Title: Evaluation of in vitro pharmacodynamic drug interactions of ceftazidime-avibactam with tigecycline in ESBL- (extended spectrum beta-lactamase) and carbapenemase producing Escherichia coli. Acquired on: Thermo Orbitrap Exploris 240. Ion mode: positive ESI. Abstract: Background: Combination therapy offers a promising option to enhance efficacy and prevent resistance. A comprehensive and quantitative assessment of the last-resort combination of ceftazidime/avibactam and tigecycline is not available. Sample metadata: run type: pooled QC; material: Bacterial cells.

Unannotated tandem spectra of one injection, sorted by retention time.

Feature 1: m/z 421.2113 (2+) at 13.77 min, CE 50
strong (>30%): 228.4244
medium (5-30%): 611.3262 412.8228 410.5665 410.4973 362.3876 350.7541 262.1614 146.0407 146.0099 141.5935 139.0249 131.1357 113.0449 100.0158

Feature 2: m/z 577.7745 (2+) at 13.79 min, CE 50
strong (>30%): 731.3289 519.6337 388.2182 271.1873 262.4814 228.4371 228.4058 211.3224 173.1299 171.0765 162.8489 143.0823 129.1025 127.0866 126.2129

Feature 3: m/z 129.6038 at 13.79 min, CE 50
strong (>30%): 84.0807

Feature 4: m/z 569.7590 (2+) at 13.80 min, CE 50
strong (>30%): 228.4231
medium (5-30%): 521.8177 454.8009 388.7997 159.5518

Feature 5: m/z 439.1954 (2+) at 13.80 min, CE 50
strong (>30%): 228.4287 228.3968 124.0389
medium (5-30%): 673.3278 247.0895 175.5250 151.0356 143.0819 139.7662 129.1023 127.0468 115.0882 102.5828

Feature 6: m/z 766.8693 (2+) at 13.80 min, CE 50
strong (>30%): 228.4326 228.4003
medium (5-30%): 1090.5280 676.0185 608.4431 171.0768 153.9846

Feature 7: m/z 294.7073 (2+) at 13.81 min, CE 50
strong (>30%): 129.1021 86.0964 84.0807 72.0807
medium (5-30%): 275.2081 230.1505 228.4178 185.1649 147.1128 130.0862 84.0446
weak (<5%): 376.2574

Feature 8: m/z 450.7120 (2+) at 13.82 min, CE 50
strong (>30%): 411.3182 228.4074 187.1086 127.0866

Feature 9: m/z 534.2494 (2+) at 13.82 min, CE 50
strong (>30%): 228.4248
medium (5-30%): 776.2191 581.0541 546.2263 406.0460 377.0105 286.1388 246.4481 228.3941 127.0863 125.9548

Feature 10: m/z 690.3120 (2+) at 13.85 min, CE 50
strong (>30%): 798.3365 454.2282 228.4160 187.1082 171.0769 143.0823
medium (5-30%): 459.9908

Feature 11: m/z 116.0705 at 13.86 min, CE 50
strong (>30%): 70.0650
medium (5-30%): 116.0705

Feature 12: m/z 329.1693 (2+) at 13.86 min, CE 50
strong (>30%): 228.4264 84.0808 84.0444 70.0651
medium (5-30%): 417.2578 325.6488 226.5426 206.3806 129.1025 102.0553

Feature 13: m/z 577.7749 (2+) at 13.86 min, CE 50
strong (>30%): 929.4330 388.2201 284.1749 228.4184 171.0772 143.0822 129.1029
medium (5-30%): 266.6151 242.1124 226.3805 181.2498 156.9762

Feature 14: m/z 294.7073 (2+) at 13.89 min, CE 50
strong (>30%): 228.4179 129.1020 86.0963 84.0806 72.0806
medium (5-30%): 557.4202 217.2704 192.9334 185.1657 147.1122 113.3251 102.3664 69.0696 67.8935

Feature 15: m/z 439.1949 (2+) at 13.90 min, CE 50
strong (>30%): 228.4177
medium (5-30%): 673.3188 423.9587 320.5492 282.0230 129.1019 124.0391

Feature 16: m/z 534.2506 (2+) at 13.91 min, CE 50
strong (>30%): 228.4225
medium (5-30%): 1060.4650 481.2521 297.4742 285.8607 127.0859

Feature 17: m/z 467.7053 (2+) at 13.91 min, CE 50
strong (>30%): 730.3519 228.4182 124.0391
medium (5-30%): 517.3657 150.2614 130.4756 113.0706

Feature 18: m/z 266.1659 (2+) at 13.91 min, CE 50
strong (>30%): 228.4361 228.4033 110.0711 84.0807
medium (5-30%): 371.6200 304.1688 249.1335 213.2872 175.1210 171.6282 164.3914 129.1023 125.4623 120.0805 70.0652

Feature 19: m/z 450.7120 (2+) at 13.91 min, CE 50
strong (>30%): 228.4301 228.3927 99.2494
medium (5-30%): 568.7601 280.2258 228.4507 228.3789 108.9902 95.2843

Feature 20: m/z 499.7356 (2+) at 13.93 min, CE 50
strong (>30%): 228.4172
medium (5-30%): 976.5161 782.4869 401.9114 276.1667 225.1292 155.0817 150.4201 131.5531 127.0868 126.6794 126.1780

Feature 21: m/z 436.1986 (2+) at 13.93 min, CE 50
strong (>30%): 700.9893 685.2883 244.7425 228.4329 228.4007 187.1085
medium (5-30%): 657.2778 620.5964 307.1839 154.2544 140.9381 108.1241

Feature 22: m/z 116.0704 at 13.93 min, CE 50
strong (>30%): 70.0650
medium (5-30%): 116.0705

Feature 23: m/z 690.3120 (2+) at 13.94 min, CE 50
strong (>30%): 926.3947 798.3474 628.2682 454.2300 357.1783 228.4167 187.1076 171.0763
medium (5-30%): 1251.5513 1193.5084 1112.3744 1065.4785 756.3361 728.3299 624.2980 504.7264 448.1998 327.1402 326.1444 244.1299 155.0823 143.0814

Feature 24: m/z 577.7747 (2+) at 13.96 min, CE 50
strong (>30%): 228.4284
medium (5-30%): 929.4185 638.6962 465.2218 384.6667 228.3965 171.0760 135.2864 129.1021

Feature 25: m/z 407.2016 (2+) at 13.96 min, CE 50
strong (>30%): 228.4348 228.4021
medium (5-30%): 473.9706 249.0476 86.0599

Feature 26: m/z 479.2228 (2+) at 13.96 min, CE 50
strong (>30%): 228.4161
medium (5-30%): 692.9543 410.1572 299.7983 259.3773 205.5679 176.9746 141.0651 111.4936

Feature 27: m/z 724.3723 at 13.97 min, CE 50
strong (>30%): 724.3708 707.3530 244.1305 169.1082 127.0869 112.0867
medium (5-30%): 511.2538 414.1952 355.7865 155.0822 95.0652

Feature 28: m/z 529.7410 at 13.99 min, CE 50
strong (>30%): 464.7769 352.4222 157.1627 86.0602 84.0806 70.0651
medium (5-30%): 210.9921 79.9982 76.0492

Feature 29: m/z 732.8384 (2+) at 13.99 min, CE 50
strong (>30%): 228.4240
medium (5-30%): 1086.5142 976.0318 953.2503 233.9036

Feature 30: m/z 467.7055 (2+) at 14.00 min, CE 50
strong (>30%): 228.4168 124.0396
medium (5-30%): 352.1353 233.5853 124.0279 100.6428

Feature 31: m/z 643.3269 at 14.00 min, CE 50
strong (>30%): 502.0879 358.3548 309.9615 129.1024 86.0969 70.0649

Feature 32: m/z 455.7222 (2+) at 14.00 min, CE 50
strong (>30%): 228.4254
medium (5-30%): 667.3214 639.3178 379.0203 249.8276 118.1693

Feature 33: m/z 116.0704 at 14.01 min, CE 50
strong (>30%): 70.0651
medium (5-30%): 116.0705

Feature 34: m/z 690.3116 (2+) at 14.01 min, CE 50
strong (>30%): 798.3400 628.2704 454.2303 448.1998 357.1753 228.4056 187.1068 171.0766 143.0818
medium (5-30%): 1065.4469 824.0293 791.2271 756.3273 533.2341 439.1964 228.4355 169.1073 155.0818

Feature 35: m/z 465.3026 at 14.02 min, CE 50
strong (>30%): 408.1549 369.2755 295.8871 94.8765 86.0601 70.0653

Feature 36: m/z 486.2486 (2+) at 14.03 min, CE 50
strong (>30%): 228.4105 129.1024
medium (5-30%): 631.3589 583.9666 492.4408 409.7143 271.8326 259.9431 145.0610

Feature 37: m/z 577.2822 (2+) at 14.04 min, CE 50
strong (>30%): 577.2822 377.1668 262.1407 228.4989 228.4416 228.3931 173.1284 147.1131 130.0866 129.1027
medium (5-30%): 817.5404 244.1301 184.3625 128.1068

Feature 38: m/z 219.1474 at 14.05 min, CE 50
strong (>30%): 85.0840 84.0807
medium (5-30%): 202.1264
weak (<5%): 130.1060 56.0494

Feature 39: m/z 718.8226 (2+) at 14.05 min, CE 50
strong (>30%): 228.4173
medium (5-30%): 1273.8931 554.4146 415.8652 228.3912

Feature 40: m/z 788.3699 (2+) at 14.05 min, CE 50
strong (>30%): 228.4171
medium (5-30%): 952.3273 788.3743 723.8416 675.3334 674.8610 615.4172 533.6705 467.2722 325.9952 223.7345

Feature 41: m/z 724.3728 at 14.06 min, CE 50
strong (>30%): 724.3693 707.3450 112.0872
medium (5-30%): 596.3144 511.2512 307.8166 305.0757 244.1292 228.9432 198.9338 197.1033 187.9097 169.1087 155.0820 127.0866 86.0606

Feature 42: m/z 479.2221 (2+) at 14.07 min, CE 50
strong (>30%): 228.4350 228.4037
medium (5-30%): 625.9999 487.0905 225.9415 138.3057

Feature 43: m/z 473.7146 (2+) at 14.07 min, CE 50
strong (>30%): 792.5878 628.0381 386.7262 271.9557 228.4223 199.0262

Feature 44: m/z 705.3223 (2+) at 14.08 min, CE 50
strong (>30%): 228.4173
medium (5-30%): 296.3199

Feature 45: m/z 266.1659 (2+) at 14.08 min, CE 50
strong (>30%): 228.4261 110.0713 84.0808 70.0651
medium (5-30%): 204.3289 174.1320 166.0638 56.5211

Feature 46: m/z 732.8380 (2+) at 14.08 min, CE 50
strong (>30%): 228.4523 228.4019
medium (5-30%): 1154.2003 330.8618

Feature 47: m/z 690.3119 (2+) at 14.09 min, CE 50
strong (>30%): 798.3289 228.4181 187.1080 143.0814
medium (5-30%): 895.3883 855.4412 773.9581 628.2649 624.2977 506.4081 454.2292 180.6581 171.0756

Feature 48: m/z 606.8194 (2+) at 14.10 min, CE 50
strong (>30%): 797.4288 228.4114 171.0766 147.1121 143.0816
medium (5-30%): 1181.5846 825.4156 429.7292 388.2199

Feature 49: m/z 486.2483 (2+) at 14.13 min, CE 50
strong (>30%): 228.4321 228.3997 129.1026
medium (5-30%): 898.8771 631.3541 627.3849 331.2089 330.9061 248.1608 242.4353 145.0597

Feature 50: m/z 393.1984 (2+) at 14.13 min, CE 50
strong (>30%): 228.4174 86.0601 84.0807
medium (5-30%): 611.2916 585.0877 568.2489 437.6266 423.2305 398.1802 370.1873 363.1440 195.0767 188.0649 183.4059 159.0843 153.0654 147.1123 133.6168 130.0863 129.1030 125.0708

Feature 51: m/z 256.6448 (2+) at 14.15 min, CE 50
strong (>30%): 110.0712 84.0807
medium (5-30%): 260.6993 228.4292 228.3993 223.1478 178.1339 147.1131 139.0869 130.0867 129.1022 98.0965 98.0605 93.0449 86.0966 83.0604 71.3467 70.0650 67.0541
weak (<5%): 132.5392 95.0860 71.1098

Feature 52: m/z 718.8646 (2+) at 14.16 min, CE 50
strong (>30%): 718.8658 228.4269 187.1082 171.0766
medium (5-30%): 1063.5269 1035.5551 885.1150 763.3153 330.4810 244.1289 166.8440 155.6880 155.0808

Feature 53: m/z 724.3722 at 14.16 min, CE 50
strong (>30%): 724.3724 707.3445
medium (5-30%): 660.2920 555.9051 511.2529 244.1302 169.1082 147.0759 127.0869 112.0869

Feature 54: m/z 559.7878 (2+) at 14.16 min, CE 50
strong (>30%): 846.7153 559.7863 551.2752 246.2883 228.4505 228.4002 206.1621 169.1089 129.1022 120.0804

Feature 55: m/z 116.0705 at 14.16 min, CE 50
strong (>30%): 70.0651
medium (5-30%): 116.0705

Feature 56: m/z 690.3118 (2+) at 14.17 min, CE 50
strong (>30%): 228.4076
medium (5-30%): 308.1872 228.4390 187.1076 144.3193

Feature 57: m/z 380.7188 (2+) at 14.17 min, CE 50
strong (>30%): 228.4173 84.0807
medium (5-30%): 632.3355 340.1953 297.3023 259.6597 240.0332 143.0814 129.6364 129.1016 119.9120 109.6874 86.0964

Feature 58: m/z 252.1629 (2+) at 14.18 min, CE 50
strong (>30%): 129.1021 86.0964 84.0806
medium (5-30%): 228.4070 147.1128 130.0858 123.8198 110.0718 69.0699 54.2471

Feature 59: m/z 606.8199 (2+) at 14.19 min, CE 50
strong (>30%): 825.4288 797.4210 712.3291 672.4014 388.2213 289.2071 228.4310 171.0765 148.8346 143.0816 129.1024

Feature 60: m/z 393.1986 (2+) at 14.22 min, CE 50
strong (>30%): 228.4266 84.0806
medium (5-30%): 489.0699 404.6666 319.2249 201.5039 183.5302 155.0935 149.9991 148.0938 142.9443 132.6962 91.8671 86.0600

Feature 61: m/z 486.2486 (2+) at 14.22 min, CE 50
strong (>30%): 228.4088
medium (5-30%): 604.8688 488.9183 305.7162 278.3265 228.4394 209.6031 173.0555 138.7543 129.1019 111.3233

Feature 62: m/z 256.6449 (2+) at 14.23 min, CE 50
strong (>30%): 228.4114 110.0712 98.0965 84.0807
medium (5-30%): 440.3572 334.9895 223.1460 146.7508 139.0863 129.1026 128.4404 108.8168 103.8096 98.0596 94.6584 70.0652 65.1229 62.3871 59.8519 58.0437

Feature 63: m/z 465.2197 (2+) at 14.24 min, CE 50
strong (>30%): 228.4301 228.3974
medium (5-30%): 388.2189 220.9975 171.0760 143.0817 129.1027 119.9580
